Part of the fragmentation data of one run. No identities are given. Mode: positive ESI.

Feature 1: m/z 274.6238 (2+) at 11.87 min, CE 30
strong (>30%): 327.1602 312.0279 274.6240 256.0019 240.0984
medium (5-30%): 330.0387 328.1624 309.1501 307.1344 265.6193 252.9550 241.1011 184.0727 181.0254 165.5229 156.5179 135.1163 124.9996 121.1008 104.1070 97.1014 95.0858 86.0967 83.0858 81.0703 69.0703 67.0547 55.0549

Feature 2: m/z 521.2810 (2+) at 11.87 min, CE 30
strong (>30%): 476.3115 184.0726 104.1070
medium (5-30%): 549.2443 548.2408 494.3219 492.2152 477.3144 327.1603 86.0967
weak (<5%): 493.2178 433.1422 309.1497 124.9995

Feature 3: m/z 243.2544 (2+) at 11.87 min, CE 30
strong (>30%): 317.3148 256.2623 230.2469 71.0860 57.0705
medium (5-30%): 318.3180 299.3043 257.2655 243.2548 234.2495 88.0760 85.1015 62.0606
weak (<5%): 212.2363

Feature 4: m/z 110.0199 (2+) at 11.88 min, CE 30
strong (>30%): 87.0043
medium (5-30%): 131.9738 113.9636 98.5122 97.0097 96.0095 88.0044 77.9991
weak (<5%): 87.5060

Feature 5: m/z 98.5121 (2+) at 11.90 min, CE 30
strong (>30%): 81.0702
medium (5-30%): 79.0546 70.0656 55.0547
weak (<5%): 100.0757 69.3733 69.3697 53.0391

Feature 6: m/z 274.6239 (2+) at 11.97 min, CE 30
strong (>30%): 312.0276 274.6239 265.6189 256.0020 240.0983 86.0967
medium (5-30%): 330.0376 327.1609 309.1507 307.1347 286.1311 266.1196 252.9552 184.0728 165.5229 156.5176 135.1162 121.1011 104.1070 95.0856 83.0858 81.0703 69.0704 67.7312 67.7271 67.0546 57.0704 55.0547

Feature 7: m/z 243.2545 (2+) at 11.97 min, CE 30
strong (>30%): 317.3149 256.2623 230.2469 88.0760 71.0860 57.0705
medium (5-30%): 318.3178 299.3040 257.2659 243.2546 85.1015 67.7338 62.0606
weak (<5%): 345.3464 284.2944 234.2501 231.2508 228.2315 212.2366

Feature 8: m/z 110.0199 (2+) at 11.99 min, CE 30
strong (>30%): 87.0043
medium (5-30%): 131.9739 113.9636 98.5122 97.0097 96.0095 88.0045 77.9991
weak (<5%): 87.5061

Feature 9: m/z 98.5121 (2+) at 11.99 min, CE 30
strong (>30%): 81.0702
medium (5-30%): 100.0757 79.0546 70.0656 57.0340 55.0548 53.0392
weak (<5%): 71.0496

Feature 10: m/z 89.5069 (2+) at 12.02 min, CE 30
strong (>30%): 113.9635 87.0043 72.0812 72.0449
medium (5-30%): 131.9736 98.5120 96.0094 91.0544 72.9375 69.8368 61.0290
weak (<5%): 70.0654

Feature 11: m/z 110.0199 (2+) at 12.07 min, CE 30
strong (>30%): 87.0043
medium (5-30%): 131.9738 113.9635 98.5121 97.0096 96.0094 88.0044 87.5058 77.9991

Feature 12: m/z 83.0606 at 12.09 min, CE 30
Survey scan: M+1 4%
strong (>30%): 83.0607 56.0502
medium (5-30%): 53.0026
weak (<5%): 80.1141

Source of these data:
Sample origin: Homo sapiens
Material: colorectal cancer cells
Strain: RKO
Method: positive mode, HSS T3 reversed phase
Treatment: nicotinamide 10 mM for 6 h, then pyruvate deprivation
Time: 72 h pyruvate deprivation
This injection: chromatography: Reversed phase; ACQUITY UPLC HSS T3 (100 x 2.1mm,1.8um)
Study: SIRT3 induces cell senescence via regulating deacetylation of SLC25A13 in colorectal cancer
